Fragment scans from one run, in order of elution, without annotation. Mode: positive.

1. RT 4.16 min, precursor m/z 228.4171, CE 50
70.0650 (100)

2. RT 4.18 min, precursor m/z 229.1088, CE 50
70.0650 (100)

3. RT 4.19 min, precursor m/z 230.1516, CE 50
70.0650 (100) 71.0683 (52)

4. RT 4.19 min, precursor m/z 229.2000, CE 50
70.0650 (100)

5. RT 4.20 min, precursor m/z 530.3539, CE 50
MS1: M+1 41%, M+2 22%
61.8327 (10) 62.1448 (12) 65.8636 (14) 66.1174 (12) 70.0650 (62) 86.0963 (15) 220.5646 (13) 228.4033 (100) 228.4360 (63) 458.0225 (12)

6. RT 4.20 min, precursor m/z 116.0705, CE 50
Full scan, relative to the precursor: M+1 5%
70.0650 (100) 116.0705 (20)

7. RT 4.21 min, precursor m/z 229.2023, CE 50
70.0650 (100)

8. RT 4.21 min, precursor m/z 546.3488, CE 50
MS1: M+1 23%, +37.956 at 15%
69.8927 (15) 70.0648 (100) 74.0711 (21) 422.0797 (16)

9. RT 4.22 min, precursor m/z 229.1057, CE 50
70.0650 (100)

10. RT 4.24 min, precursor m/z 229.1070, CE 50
70.0650 (100)

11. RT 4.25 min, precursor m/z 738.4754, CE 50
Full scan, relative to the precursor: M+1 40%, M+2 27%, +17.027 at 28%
93.9914 (21) 116.0705 (31) 132.0778 (19) 194.1262 (19) 213.1236 (100) 254.7841 (20)

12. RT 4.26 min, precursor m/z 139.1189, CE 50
47.0532 (21) 70.0650 (9) 92.1103 (100) 95.0743 (9) 102.8600 (9) 121.0409 (8)

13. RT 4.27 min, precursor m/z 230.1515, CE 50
70.0650 (100) 71.0683 (50)

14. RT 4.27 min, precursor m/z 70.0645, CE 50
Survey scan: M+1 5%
41.0384 (1) 43.0541 (1) 68.0493 (1) 70.0650 (100)

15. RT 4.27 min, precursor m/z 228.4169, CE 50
70.0650 (100)

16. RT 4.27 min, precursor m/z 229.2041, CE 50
70.0650 (100)

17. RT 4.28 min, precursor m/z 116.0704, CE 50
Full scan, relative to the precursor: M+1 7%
70.0650 (100) 116.0704 (20)

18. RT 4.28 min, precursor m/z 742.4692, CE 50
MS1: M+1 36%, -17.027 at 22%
119.4881 (5) 195.8368 (6) 196.1113 (5) 228.4173 (100) 259.3865 (7)

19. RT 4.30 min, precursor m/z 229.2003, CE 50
70.0650 (100)

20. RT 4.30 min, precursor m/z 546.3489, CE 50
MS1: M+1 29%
70.0650 (38) 98.4630 (5) 228.4174 (100) 229.1552 (6)

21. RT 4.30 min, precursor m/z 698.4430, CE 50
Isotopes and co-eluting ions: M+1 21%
87.0810 (45) 127.0868 (100) 155.0816 (88) 533.9084 (45)

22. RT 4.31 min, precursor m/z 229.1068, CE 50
70.0650 (100)

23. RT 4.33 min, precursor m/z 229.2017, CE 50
70.0650 (100)

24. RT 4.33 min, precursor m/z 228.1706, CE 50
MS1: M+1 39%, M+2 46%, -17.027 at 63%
70.0650 (100) 72.0807 (3) 84.0806 (3) 99.0915 (3) 127.0865 (4) 183.1491 (2) 211.1439 (5)

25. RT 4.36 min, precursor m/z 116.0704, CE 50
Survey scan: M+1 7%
70.0650 (100) 116.0705 (20)

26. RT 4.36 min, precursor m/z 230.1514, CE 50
70.0650 (100) 71.0683 (52)

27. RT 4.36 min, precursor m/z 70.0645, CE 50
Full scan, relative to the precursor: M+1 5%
41.0384 (1) 43.0541 (1) 68.0494 (1) 70.0650 (100)

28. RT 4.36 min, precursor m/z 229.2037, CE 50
70.0650 (100)

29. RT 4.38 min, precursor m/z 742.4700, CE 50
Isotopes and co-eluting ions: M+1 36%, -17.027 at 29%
162.0852 (88) 207.0699 (79) 229.1555 (100) 365.9478 (100) 531.2233 (86) 557.6365 (84) 662.4816 (97)

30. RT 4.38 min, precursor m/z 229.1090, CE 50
70.0650 (100)

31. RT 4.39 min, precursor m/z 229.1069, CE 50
70.0650 (100)

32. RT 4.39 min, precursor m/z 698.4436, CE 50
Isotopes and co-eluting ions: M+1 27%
86.0959 (37) 99.0894 (28) 127.0867 (100) 155.0814 (60) 220.9290 (27) 225.0168 (28) 242.1857 (46)

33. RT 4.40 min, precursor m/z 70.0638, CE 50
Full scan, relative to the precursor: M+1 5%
43.0542 (1) 68.0493 (1) 70.0650 (100)

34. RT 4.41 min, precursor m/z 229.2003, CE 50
70.0650 (100)

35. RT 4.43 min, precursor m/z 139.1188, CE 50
46.0643 (6) 47.0532 (19) 92.1102 (100)

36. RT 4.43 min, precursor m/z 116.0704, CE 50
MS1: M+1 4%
70.0650 (100) 116.0704 (19)

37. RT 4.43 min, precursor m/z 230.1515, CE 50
70.0650 (100) 71.0683 (51)

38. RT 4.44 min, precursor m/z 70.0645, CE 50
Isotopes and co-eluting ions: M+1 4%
41.0385 (1) 43.0541 (1) 68.0494 (1) 70.0650 (100)

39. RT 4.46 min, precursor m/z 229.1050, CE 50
70.0650 (100)

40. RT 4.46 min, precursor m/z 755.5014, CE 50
99.2655 (19) 108.4013 (17) 110.7025 (18) 171.1142 (24) 207.7795 (18) 228.3965 (46) 228.4284 (100) 282.9531 (18) 305.6636 (20)

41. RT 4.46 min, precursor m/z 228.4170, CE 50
70.0650 (100)

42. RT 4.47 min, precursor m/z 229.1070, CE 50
70.0650 (100)

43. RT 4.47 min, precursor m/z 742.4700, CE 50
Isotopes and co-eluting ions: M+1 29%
116.0282 (55) 200.4088 (62) 228.4045 (77) 228.4292 (100) 250.2044 (55) 287.6745 (58) 595.7623 (55)

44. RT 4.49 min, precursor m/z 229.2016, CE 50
70.0650 (100)

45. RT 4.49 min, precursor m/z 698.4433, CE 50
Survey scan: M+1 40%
75.3610 (6) 78.4036 (6) 127.0870 (19) 130.1833 (8) 155.0808 (11) 171.3183 (8) 195.7696 (7) 228.4173 (100) 229.4349 (7)

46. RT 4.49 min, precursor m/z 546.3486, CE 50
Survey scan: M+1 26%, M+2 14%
70.0649 (100) 86.0962 (20) 116.0709 (23) 229.1533 (28)

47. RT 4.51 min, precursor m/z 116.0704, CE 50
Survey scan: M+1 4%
70.0650 (100) 116.0705 (21)

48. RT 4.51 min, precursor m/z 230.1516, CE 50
70.0650 (100) 71.0683 (48) 86.0963 (3)

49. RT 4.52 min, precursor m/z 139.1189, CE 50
42.9081 (4) 44.0488 (4) 46.0643 (6) 47.0462 (4) 47.0530 (20) 51.9010 (3) 70.0650 (6) 85.8882 (3) 92.1101 (100) 97.8695 (4) 121.0391 (4)

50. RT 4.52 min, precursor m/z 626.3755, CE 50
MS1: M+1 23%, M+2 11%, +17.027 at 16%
70.0651 (52) 86.0966 (100) 136.0757 (73) 173.1293 (89)

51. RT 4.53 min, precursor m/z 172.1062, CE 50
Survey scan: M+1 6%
109.0740 (15) 126.1008 (100)

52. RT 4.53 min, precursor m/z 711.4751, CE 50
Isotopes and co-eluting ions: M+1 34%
86.1159 (19) 89.9906 (15) 135.5653 (14) 155.0809 (25) 160.2200 (16) 228.4179 (100)

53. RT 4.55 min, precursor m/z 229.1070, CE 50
70.0650 (100) 86.0963 (5) 116.0703 (4)

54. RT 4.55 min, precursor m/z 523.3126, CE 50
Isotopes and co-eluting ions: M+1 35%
70.0651 (100) 86.0964 (63) 384.3810 (41) 460.3692 (47)

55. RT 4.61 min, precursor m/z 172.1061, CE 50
99.0901 (3) 109.0742 (15) 113.0692 (2) 126.1008 (100)

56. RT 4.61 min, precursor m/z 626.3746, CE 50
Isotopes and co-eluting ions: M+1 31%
70.0653 (59) 70.9195 (35) 86.0965 (100) 112.8876 (33) 136.0756 (61) 173.1283 (96) 541.6036 (36)

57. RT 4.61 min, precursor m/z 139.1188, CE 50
46.0642 (10) 47.0532 (18) 70.0653 (4) 92.1101 (100) 121.0404 (3) 139.1220 (3)

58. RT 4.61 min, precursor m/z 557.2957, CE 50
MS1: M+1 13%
70.0652 (100) 71.9551 (24) 104.9240 (28) 283.9040 (26) 406.1866 (31) 480.7127 (32)

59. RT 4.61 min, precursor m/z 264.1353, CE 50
70.0650 (100) 71.0683 (37)

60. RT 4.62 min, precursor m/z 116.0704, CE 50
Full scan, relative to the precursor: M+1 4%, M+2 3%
70.0650 (100) 116.0705 (21)

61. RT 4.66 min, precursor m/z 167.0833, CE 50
94.0728 (2) 103.0543 (3) 104.0574 (13) 108.0524 (2) 120.0806 (15) 121.0842 (100) 132.0521 (3)

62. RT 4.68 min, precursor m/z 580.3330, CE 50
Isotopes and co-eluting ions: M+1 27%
70.0651 (100) 108.0255 (13) 167.8143 (12) 339.2530 (13)

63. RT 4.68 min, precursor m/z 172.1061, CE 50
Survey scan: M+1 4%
85.0741 (2) 99.0898 (3) 109.0742 (14) 113.0692 (3) 126.1007 (100)

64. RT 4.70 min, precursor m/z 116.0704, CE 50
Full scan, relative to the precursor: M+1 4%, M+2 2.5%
70.0650 (100) 116.0705 (20)

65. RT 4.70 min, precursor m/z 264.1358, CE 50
70.0650 (100) 71.0683 (36)

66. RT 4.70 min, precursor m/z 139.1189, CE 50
46.0643 (5) 47.0531 (15) 92.1101 (100)

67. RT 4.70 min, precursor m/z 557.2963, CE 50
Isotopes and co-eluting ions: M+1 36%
70.0650 (70) 73.3879 (15) 142.2710 (18) 149.2123 (17) 172.6417 (22) 228.4189 (100)

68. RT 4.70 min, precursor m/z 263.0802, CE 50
70.0650 (100)

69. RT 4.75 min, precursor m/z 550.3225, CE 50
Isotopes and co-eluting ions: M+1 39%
70.0650 (100) 89.8688 (8) 175.0083 (25) 176.0137 (11) 188.9843 (9)

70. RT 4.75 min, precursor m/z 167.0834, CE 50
94.0732 (3) 103.0542 (3) 104.0574 (12) 108.0523 (3) 120.0807 (14) 121.0842 (100) 132.0524 (3)

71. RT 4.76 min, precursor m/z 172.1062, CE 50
99.0901 (3) 109.0742 (13) 113.0693 (3) 126.1008 (100) 137.0696 (2)

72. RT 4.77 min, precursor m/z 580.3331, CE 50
70.0650 (100) 88.1184 (12) 228.4061 (77) 263.1401 (24)

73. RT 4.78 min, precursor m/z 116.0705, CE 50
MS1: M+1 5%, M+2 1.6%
70.0650 (100) 116.0705 (18)

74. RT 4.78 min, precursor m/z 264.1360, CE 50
70.0650 (100) 71.0683 (37)

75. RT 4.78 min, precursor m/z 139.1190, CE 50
46.0643 (7) 47.0532 (16) 92.1101 (100) 125.1159 (2)

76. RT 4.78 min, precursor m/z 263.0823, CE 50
70.0650 (100) 228.4177 (3)

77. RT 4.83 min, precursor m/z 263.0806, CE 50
70.0650 (100)

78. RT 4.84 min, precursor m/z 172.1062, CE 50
85.0743 (2) 99.0900 (2) 109.0743 (16) 113.0695 (3) 126.1008 (100) 137.0689 (2)

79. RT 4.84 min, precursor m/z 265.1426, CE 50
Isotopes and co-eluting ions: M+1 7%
70.0650 (100) 71.0683 (41) 72.0718 (6) 72.0804 (3) 120.0807 (4)

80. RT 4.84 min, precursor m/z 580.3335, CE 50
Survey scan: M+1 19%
70.0650 (77) 71.6453 (9) 76.5777 (9) 91.2169 (11) 123.4952 (9) 178.0960 (10) 228.4170 (100) 307.4347 (10) 406.6441 (10) 480.1295 (10)

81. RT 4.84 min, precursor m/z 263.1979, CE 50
70.0650 (100) 228.4114 (2)

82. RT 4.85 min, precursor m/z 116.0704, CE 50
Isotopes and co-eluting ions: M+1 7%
70.0650 (100) 116.0705 (19)

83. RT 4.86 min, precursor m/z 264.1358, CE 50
70.0650 (100) 71.0683 (36)

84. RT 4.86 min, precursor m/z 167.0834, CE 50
94.0730 (2) 103.0541 (3) 104.0574 (14) 108.0526 (3) 120.0806 (16) 121.0841 (100) 132.0526 (2)

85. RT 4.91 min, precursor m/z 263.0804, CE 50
70.0650 (100)

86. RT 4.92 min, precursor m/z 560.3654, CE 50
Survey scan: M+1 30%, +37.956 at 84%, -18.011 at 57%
70.0652 (100) 86.0964 (39) 220.9228 (26) 388.2095 (24)

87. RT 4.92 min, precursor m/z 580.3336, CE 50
70.0651 (100) 75.4043 (15) 83.1147 (13) 94.8210 (15) 117.1948 (14) 228.4025 (78) 228.4340 (51) 232.6122 (13) 577.9582 (16)

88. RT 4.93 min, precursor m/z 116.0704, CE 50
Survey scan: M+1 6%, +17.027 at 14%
70.0650 (100) 116.0705 (20)

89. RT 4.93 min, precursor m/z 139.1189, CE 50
44.0486 (3) 46.0642 (7) 47.0532 (18) 92.1102 (100) 139.1193 (3)

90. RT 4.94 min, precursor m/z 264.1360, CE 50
70.0650 (100) 71.0683 (37)

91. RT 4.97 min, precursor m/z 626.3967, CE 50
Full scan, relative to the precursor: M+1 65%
70.0652 (42) 197.1282 (58) 256.1773 (100) 386.9810 (24)

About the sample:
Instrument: Thermo Orbitrap Exploris 240
Run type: pooled QC
Sample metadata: material: Bacterial cells
Data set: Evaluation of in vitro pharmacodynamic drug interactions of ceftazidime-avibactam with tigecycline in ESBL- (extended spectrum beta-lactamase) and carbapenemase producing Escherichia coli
